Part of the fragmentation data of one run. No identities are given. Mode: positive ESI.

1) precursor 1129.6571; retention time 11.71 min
strong (>30%): 1127.6384
medium (5-30%): 362.9274 439.2425 524.8298 685.3573 749.5483 853.6184 875.4030 1011.6086 1061.4402

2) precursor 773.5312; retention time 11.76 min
strong (>30%): 226.9496 362.9257 430.9103 493.2736 497.3047 498.9013 517.2734 566.8893 634.8795 771.4838

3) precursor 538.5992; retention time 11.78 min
strong (>30%): 200.9468 282.3129 283.3228 536.5786
medium (5-30%): 284.2951 336.9286 453.7722 471.3420 520.5739 535.4709

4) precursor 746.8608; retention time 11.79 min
strong (>30%): 311.2594 495.2909 496.3055 497.2892 710.3888
medium (5-30%): 279.1025 493.2773 709.3802 711.3802 744.5587

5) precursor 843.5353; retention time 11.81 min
strong (>30%): 775.5298 776.5349
medium (5-30%): 226.9520 279.0838 495.2933 496.3000 673.4601 777.5300 797.5201 839.4877

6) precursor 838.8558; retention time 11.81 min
strong (>30%): 226.9502 583.2568 775.5290 776.5299
medium (5-30%): 158.9631 294.9377 362.9279 566.8867 613.4796 773.5592

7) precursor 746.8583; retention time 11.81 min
strong (>30%): 493.2735 709.3743 744.8319 746.8486
medium (5-30%): 200.9508 203.0503 309.2487 497.3091 677.6584 715.7120

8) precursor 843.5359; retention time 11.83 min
strong (>30%): 775.5320 776.5356
medium (5-30%): 279.0859 495.2924 777.5395 797.5205 839.4929
weak (<5%): 496.2977 521.3068 778.5456

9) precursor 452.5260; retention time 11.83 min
strong (>30%): 190.9842 200.9458 242.2868 252.8756 270.8462 300.3245 321.8629 392.2886 410.7871 450.1726

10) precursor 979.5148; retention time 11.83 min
strong (>30%): 775.5330 776.5356 933.4856
medium (5-30%): 226.9495 227.9543 362.9226 495.2936 561.2946 777.5366 934.5037

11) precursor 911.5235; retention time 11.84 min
strong (>30%): 775.5295 776.5375
medium (5-30%): 495.2922 521.3016 777.5377
weak (<5%): 522.3117 773.5049 778.5366 865.5248 909.6463

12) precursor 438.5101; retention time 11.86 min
strong (>30%): 91.0679 242.2843 253.8691 279.7945 347.1810 357.1561 369.2125 371.1571 419.2357

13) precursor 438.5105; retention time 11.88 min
strong (>30%): 237.0206 257.2296 275.7051 280.7474 325.8453 326.3376 372.1692 410.3070 411.7717 423.2346

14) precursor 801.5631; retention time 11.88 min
strong (>30%): 226.9495 521.3043 522.3058
medium (5-30%): 498.9063 521.3896 523.3188 730.4759 798.7144 799.4931 799.6685

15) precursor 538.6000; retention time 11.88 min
strong (>30%): 282.3118 535.4669 536.5748
medium (5-30%): 254.2849 284.2965 286.3055 492.5467 494.5247 520.5731 536.4645

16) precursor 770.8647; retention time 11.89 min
strong (>30%): 226.9512 362.9220 430.9088 495.2902 498.8997 521.3093
medium (5-30%): 493.2781 496.2910 519.3050 523.3125

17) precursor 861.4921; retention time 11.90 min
strong (>30%): 131.0883 270.9886 456.8647 583.2506 584.2542 605.2362 606.2393 775.5402
medium (5-30%): 586.2474 601.3122

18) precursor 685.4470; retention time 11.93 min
strong (>30%): 122.0951 226.9526 252.1260 293.9199 510.3509 624.8601 682.4014 683.1190 683.4247 683.6436

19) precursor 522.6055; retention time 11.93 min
strong (>30%): 218.9173 242.3074 252.8787 270.3145 297.2936 299.2459 336.1642 456.9325 476.3936 481.3147

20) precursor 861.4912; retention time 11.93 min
strong (>30%): 583.2525 861.4797
medium (5-30%): 323.1967 381.1895 584.2537 605.2260 606.2375 607.2496 857.6453 859.5156

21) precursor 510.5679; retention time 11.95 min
strong (>30%): 254.2826 282.3177 493.5439 508.5407
medium (5-30%): 226.9577 256.2635 308.9210 325.0950 375.8864 508.3971

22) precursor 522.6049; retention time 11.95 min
strong (>30%): 179.0054 216.9196 252.8758 298.7744 321.8701 388.8485 462.2143 496.1897 519.4821 519.8178

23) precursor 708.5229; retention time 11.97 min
strong (>30%): 495.2637 496.2676 551.3280 663.4550 664.4581
medium (5-30%): 439.1998 552.3293 607.3927 665.4611 705.4742

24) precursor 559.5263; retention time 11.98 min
strong (>30%): 146.1129 226.9481 288.2569 357.8983 425.2768 502.2200 522.2899 524.3595 555.6578 556.3712

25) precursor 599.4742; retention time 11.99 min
strong (>30%): 107.0803 158.9623 226.9507 317.2070 318.2027 343.1849 362.9234 596.5983 596.6572 597.4645

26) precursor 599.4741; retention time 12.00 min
strong (>30%): 158.9630 226.9514 317.2118 362.9248 430.9132 596.6200 597.3979 597.5931
medium (5-30%): 155.0896 597.0502

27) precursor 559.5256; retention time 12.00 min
strong (>30%): 182.8980 284.8106 305.1656 311.3044 362.9230 425.8858 436.0847 516.5203 544.3165 557.4359

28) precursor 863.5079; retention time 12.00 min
strong (>30%): 226.9524 583.2540 861.4784 863.4965
medium (5-30%): 202.1157 301.2170 523.3287 584.2548 801.5566 860.5905

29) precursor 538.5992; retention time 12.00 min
strong (>30%): 536.5754 538.5914
medium (5-30%): 153.1255 254.2863 282.2772 282.3170 284.2933 336.9313 492.5437 520.5856

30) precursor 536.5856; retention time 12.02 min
strong (>30%): 254.2762 256.2666 282.2776 282.3125 284.2941 299.3043 336.9271 367.6808 494.5269 503.8124

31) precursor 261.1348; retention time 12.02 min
strong (>30%): 81.1012 147.1223 178.9828 188.1509 195.0206 210.9611 259.0242

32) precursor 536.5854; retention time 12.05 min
strong (>30%): 270.3082 282.3119 284.2904 285.2940 492.5475 493.5580 494.5356 520.5767 533.8774 534.5454

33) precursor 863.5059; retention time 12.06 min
strong (>30%): 226.9495 270.9847 354.1013 583.2512 606.2360 607.2402 608.2429 670.5479 860.5430 861.4813

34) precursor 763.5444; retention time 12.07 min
strong (>30%): 226.9586 311.2639 488.8850 495.2961 496.2893 509.3089 728.0135 728.4963 761.5618 761.8721

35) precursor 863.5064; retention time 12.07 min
strong (>30%): 226.9511 323.1928 388.8554 412.0308 430.9162 447.9168 583.2551 607.2523 860.1384 861.4739

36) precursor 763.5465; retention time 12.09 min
strong (>30%): 763.5356
medium (5-30%): 226.9499 362.9287 490.8757 495.2838 509.3105 510.3181 698.9810 727.5155 761.5302

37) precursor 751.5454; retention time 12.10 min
strong (>30%): 226.9519 362.9285 709.3723 710.3812 711.3749 712.3834 747.8444 748.8506 749.5111
medium (5-30%): 605.8884

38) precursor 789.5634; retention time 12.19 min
strong (>30%): 226.9500 430.9073 498.8974 509.3057 510.3068 515.8993 521.3116 522.3112 718.6353
medium (5-30%): 256.9872

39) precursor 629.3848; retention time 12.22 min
strong (>30%): 226.9487 346.2506 362.9182 428.9854 430.9149 463.2753 518.2438 594.9643 625.6345 627.3212

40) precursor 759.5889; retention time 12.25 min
strong (>30%): 756.5289 757.0248 757.5325 758.0145
medium (5-30%): 362.0244 621.4485 634.8840 647.4468 755.8161 757.6435

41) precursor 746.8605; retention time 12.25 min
strong (>30%): 243.1817 362.9207 401.2878 703.4337 709.3727 710.3814 711.3701 742.7979 744.8200 744.8554

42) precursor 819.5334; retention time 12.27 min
strong (>30%): 751.5339 752.5348
medium (5-30%): 158.9667 430.9175 511.3761 753.5352 754.5377 815.5105 816.4849 817.4907

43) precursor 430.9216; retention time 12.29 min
strong (>30%): 158.9631 226.9498
medium (5-30%): 90.9805 177.1408 227.9525 228.9163 267.9776 318.8808 428.2188 429.3150

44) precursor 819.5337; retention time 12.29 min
strong (>30%): 751.5294 752.5377
medium (5-30%): 158.9619 226.9482 260.1035 536.5779 753.5375 815.5049 816.4957 817.5038

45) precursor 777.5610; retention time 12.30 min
strong (>30%): 775.5313
medium (5-30%): 158.9560 185.0380 195.1009 200.1534 475.2684 476.2928 505.3047 744.6894 774.8785

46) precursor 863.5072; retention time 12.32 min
strong (>30%): 583.2514
medium (5-30%): 146.1149 226.9520 430.9127 581.2313 607.2448 609.2532 610.2800 860.1307 860.5452

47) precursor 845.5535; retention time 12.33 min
strong (>30%): 777.5489 778.5549 843.5118
medium (5-30%): 226.9492 430.9052 706.6197 775.5312 779.5541 841.5034 842.5032

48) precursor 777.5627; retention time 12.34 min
strong (>30%): 775.5302
medium (5-30%): 226.9483 362.9213 369.1970 385.2524 430.9115 624.5012 771.4392 774.8736 775.1693

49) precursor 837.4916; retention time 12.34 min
strong (>30%): 226.9497 566.8890 581.2295 583.2509 584.2587
medium (5-30%): 329.0272 362.9193 481.3098 582.2512 585.2493

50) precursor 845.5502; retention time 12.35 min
strong (>30%): 777.5491 778.5440
medium (5-30%): 226.9448 617.5036 775.5383 779.5532 780.5372 841.4988 842.5081 843.5216

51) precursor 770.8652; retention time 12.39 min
strong (>30%): 226.9511
medium (5-30%): 158.9625 305.1762 362.9298 430.9148 498.9037 566.8894 634.8891 701.3887 702.8678

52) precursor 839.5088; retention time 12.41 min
strong (>30%): 226.9512 430.9134 566.8914 583.2513 615.4964 702.8754 837.4802
medium (5-30%): 249.0044 618.5135 775.5319

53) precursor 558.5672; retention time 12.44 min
strong (>30%): 216.9257 226.9472 282.2698 282.3233 362.9225 478.2584 501.3893 526.8008 555.3354 556.5444

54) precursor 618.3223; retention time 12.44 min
strong (>30%): 315.0553 333.0650 521.2226 577.2830 579.2853
medium (5-30%): 317.0556 335.0636 522.2286 523.2217 578.2914

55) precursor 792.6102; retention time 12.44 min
strong (>30%): 159.9647 226.9484 362.9183 432.9351 466.5366 497.3024 526.3213 757.0249 757.5096 788.8877

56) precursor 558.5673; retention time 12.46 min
strong (>30%): 226.9487 295.9360 342.9296 352.9037 421.2263 422.9067 493.5550 525.3356 545.6346 556.3602

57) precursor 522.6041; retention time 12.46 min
strong (>30%): 522.5970
medium (5-30%): 184.8838 254.2855 282.3133 418.3029 485.2955 486.2737 519.5586 519.8318 520.5327

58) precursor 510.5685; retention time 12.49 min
strong (>30%): 120.0104 158.9678 226.9492 249.1798 256.2594 438.2599 507.3223 507.5667 508.5380 508.8288

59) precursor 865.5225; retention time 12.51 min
strong (>30%): 583.2602 863.5012 865.5224
medium (5-30%): 158.9638 226.9521 323.0377 329.0379 430.9157 608.2460 609.2792

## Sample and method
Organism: Cyanobacteria
Acquired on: maXis
Preparation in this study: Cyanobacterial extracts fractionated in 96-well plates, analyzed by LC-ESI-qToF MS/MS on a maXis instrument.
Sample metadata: method: LC-ESI-qToF MS/MS, maXis
Dataset: Cyanobacteria
